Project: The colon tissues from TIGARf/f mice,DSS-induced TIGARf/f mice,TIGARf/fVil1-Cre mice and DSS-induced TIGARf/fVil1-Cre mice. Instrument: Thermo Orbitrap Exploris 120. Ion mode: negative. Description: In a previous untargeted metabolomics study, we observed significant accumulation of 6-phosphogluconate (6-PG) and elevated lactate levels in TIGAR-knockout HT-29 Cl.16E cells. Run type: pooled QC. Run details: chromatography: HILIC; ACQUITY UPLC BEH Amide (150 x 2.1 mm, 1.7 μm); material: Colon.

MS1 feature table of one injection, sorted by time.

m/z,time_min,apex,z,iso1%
416.8865,12.50,1.3e5,-,-
773.7565,12.50,8.7e4,-,-
741.8086,12.50,8.3e4,-,-
458.8972,12.50,7.5e4,-,-
518.8252,12.50,5.9e4,-,-
517.8106,12.50,4.1e4,-,-
434.8067,12.50,3.7e4,1,39
536.8748,12.50,3.7e4,-,-
452.8173,12.50,3.2e4,1,38
619.7746,12.50,2.4e4,-,-
589.8278,12.50,2.3e4,-,-
605.8007,12.50,2.3e4,-,-
492.8092,12.50,2.2e4,-,-
502.8498,12.50,2.0e5,-,-
587.8276,12.50,2.0e5,-,-
656.8312,12.50,1.2e5,-,-
757.7824,12.50,1.2e5,-,-
927.7378,12.50,5.1e4,-,-
470.8278,12.50,5.0e4,-,-
943.7116,12.50,4.4e4,-,-
661.7602,12.50,4.2e4,-,-
481.8790,12.50,3.1e4,-,-
600.9034,12.50,2.2e4,1,46
398.9305,12.51,1.3e5,1,24
688.7788,12.51,1.1e5,-,-
842.7601,12.51,9.1e4,-,-
558.8569,12.51,6.9e4,1,41
424.1771,12.51,6.0e4,-,-
440.9224,12.51,5.2e4,1,30
594.7871,12.51,4.8e4,-,-
494.8283,12.51,4.1e4,-,-
959.6852,12.51,2.7e4,-,-
509.1550,12.51,2.5e4,-,-
495.1393,12.51,2.4e4,-,-
392.8502,12.51,9.9e4,1,22
603.8016,12.51,9.5e4,-,-
789.7302,12.51,3.7e4,-,-
433.8461,12.51,3.6e4,-,-
704.7527,12.51,3.4e4,-,-
418.8836,12.51,2.3e4,-,-
434.8608,12.52,1.2e5,1,34
476.8532,12.52,4.9e4,-,-
394.9047,12.52,2.6e4,-,-
594.1325,12.52,2.3e4,-,-
417.8870,12.52,3.2e4,-,-
459.8969,12.52,2.7e4,-,-
576.8672,12.52,2.1e4,-,-
504.8493,12.52,1.9e4,-,-
500.9442,12.53,3.6e4,1,39
476.9077,12.53,2.7e4,-,-
748.7356,12.53,2.1e4,-,-
663.7577,12.53,2.0e4,-,-
580.1168,12.53,1.9e4,-,-
494.8644,12.55,3.2e4,1,41
414.8323,12.56,2.3e4,-,-
516.8457,12.56,2.2e4,-,-
696.7975,12.57,2.4e4,-,-
636.8325,12.62,2.2e4,-,-
424.2122,12.62,4.4e4,-,-
452.0814,12.62,3.2e4,-,-
471.3363,12.62,7.4e4,-,-
473.3315,12.62,2.9e4,-,-
604.3722,12.63,2.4e4,-,-
470.2877,12.66,2.0e4,-,-
439.9233,12.66,2.0e4,-,-
523.9756,12.67,3.8e4,-,-
455.0809,12.68,6.7e4,-,-
522.9260,12.68,3.4e4,-,-
415.2721,12.68,2.7e4,-,-
456.2837,12.69,2.1e4,-,-
399.2173,12.70,1.2e5,1,29
513.3098,12.70,3.7e4,-,-
472.3391,12.70,2.5e4,-,-
400.9272,12.70,2.1e4,-,-
443.3042,12.71,4.9e4,-,-
480.8791,12.72,9.1e4,-,-
441.2522,12.72,7.5e4,-,-
420.9124,12.75,8.6e4,-,-
401.0872,12.82,3.4e4,-,-
454.8970,12.82,2.6e4,-,-
593.1275,12.84,2.6e4,-,-
603.3690,12.84,5.2e4,-,-
437.3650,12.87,2.5e4,-,-
421.2252,12.88,2.9e4,-,-
449.3394,12.88,2.7e4,-,-
521.0763,12.88,2.4e4,-,-
421.3437,12.89,5.3e4,-,-
401.2333,12.89,2.3e4,-,-
691.5991,12.89,2.2e4,-,-
557.3363,12.89,2.2e4,-,-
417.2296,12.90,6.6e4,-,-
451.3540,12.91,3.2e4,-,-
529.3043,12.92,3.1e4,-,-
511.1464,12.92,2.5e4,-,-
408.3308,12.93,8.1e4,-,-
573.3311,12.93,2.5e4,-,-
444.9477,12.93,2.2e4,-,-
427.0861,12.94,4.1e4,-,-
532.7832,12.94,2.4e4,-,-
458.0805,12.95,6.0e4,-,-
463.3907,12.97,4.0e4,-,-
421.3077,12.97,2.6e4,-,-
431.0695,12.97,2.0e4,-,-
514.3494,12.99,3.0e4,-,-
432.2783,12.99,2.0e4,-,-
461.0800,12.99,2.1e4,-,-
442.2911,13.00,2.1e4,-,-
393.3118,13.01,4.7e4,-,-
498.8899,13.03,4.8e4,-,-
423.3219,13.03,2.5e4,-,-
426.2609,13.04,2.3e4,-,-
469.2831,13.07,5.7e4,-,-
481.3306,13.07,2.0e4,-,-
462.9596,13.07,2.7e4,-,-
489.2855,13.14,3.3e4,-,-
658.8145,13.15,2.4e4,1,58
430.0854,13.16,3.7e4,-,-
421.9123,13.20,2.4e4,-,-
512.8093,13.21,4.9e4,-,-
412.8501,13.21,4.8e4,1,24
598.8467,13.21,2.9e4,-,-
534.8202,13.21,2.7e4,-,-
456.8427,13.21,1.8e5,1,27
436.8694,13.21,1.1e5,1,23
516.8097,13.21,1.0e5,-,-
518.8712,13.21,8.6e4,1,32
580.8930,13.21,6.1e4,1,39
460.9059,13.21,5.5e4,1,24
524.9523,13.21,5.4e4,-,-
418.8582,13.21,5.3e4,1,28
474.8537,13.21,4.7e4,-,-
414.8865,13.21,4.3e4,-,-
594.8130,13.21,3.9e4,1,32
472.8158,13.21,3.9e4,-,-
538.8456,13.21,3.6e4,1,27
640.8581,13.21,3.0e4,-,-
518.8049,13.21,2.7e4,-,-
574.8095,13.21,2.5e4,-,-
776.7483,13.21,2.4e4,1,56
754.7129,13.21,2.2e4,1,48
680.8492,13.21,2.1e4,1,45
662.8399,13.21,2.0e4,-,-
676.7868,13.21,1.9e4,-,-
396.8761,13.22,1.8e5,1,21
440.8946,13.22,1.5e5,-,-
496.8355,13.22,1.4e5,1,24
578.8385,13.22,9.5e4,1,27
418.9129,13.22,8.6e4,1,22
522.8988,13.22,7.4e4,-,-
438.9230,13.22,7.3e4,-,-
534.8459,13.22,4.1e4,-,-
478.8798,13.22,4.0e4,-,-
616.8226,13.22,3.6e4,1,44
694.7459,13.22,3.5e4,1,45
598.8127,13.22,3.4e4,1,50
634.7768,13.22,3.2e4,1,43
796.7567,13.22,3.2e4,1,41
556.8574,13.22,2.9e4,-,-
638.8050,13.22,2.8e4,-,-
716.7822,13.22,2.7e4,-,-
680.8154,13.22,2.6e4,-,-
436.8863,13.22,2.3e4,-,-
718.7804,13.22,2.3e4,1,48
740.8184,13.22,2.2e4,-,-
698.7696,13.22,2.1e4,1,46
661.8413,13.22,2.1e4,-,-
736.7902,13.22,2.0e4,1,54
440.9487,13.22,1.7e5,1,17
464.9854,13.22,3.7e4,-,-
520.9265,13.22,3.1e4,-,-
582.8636,13.22,3.1e4,1,43
616.7693,13.22,2.2e4,1,50
456.8680,13.24,6.0e4,1,23
660.8416,13.24,4.8e4,-,-
542.9078,13.24,4.5e4,1,31
604.9550,13.24,3.3e4,-,-
604.9024,13.24,3.1e4,1,32
443.9495,13.24,2.3e4,-,-
538.8717,13.25,4.4e4,-,-
452.8426,13.25,3.1e4,-,-
624.9109,13.25,2.6e4,-,-
742.8455,13.25,2.4e4,-,-
412.8243,13.25,2.2e4,-,-
441.8952,13.25,2.9e4,-,-
676.8193,13.26,2.9e4,-,-
500.9152,13.26,2.2e4,-,-
616.8498,13.26,2.0e4,-,-
878.7608,13.26,1.9e4,-,-
596.8671,13.27,2.1e4,-,-
600.8743,13.28,3.1e4,-,-
443.9237,13.28,2.5e4,-,-
434.8874,13.31,4.6e4,-,-
927.7377,13.31,2.2e4,-,-
398.9554,13.32,2.3e4,-,-
620.8766,13.32,2.4e4,-,-
943.7110,13.35,2.1e4,-,-
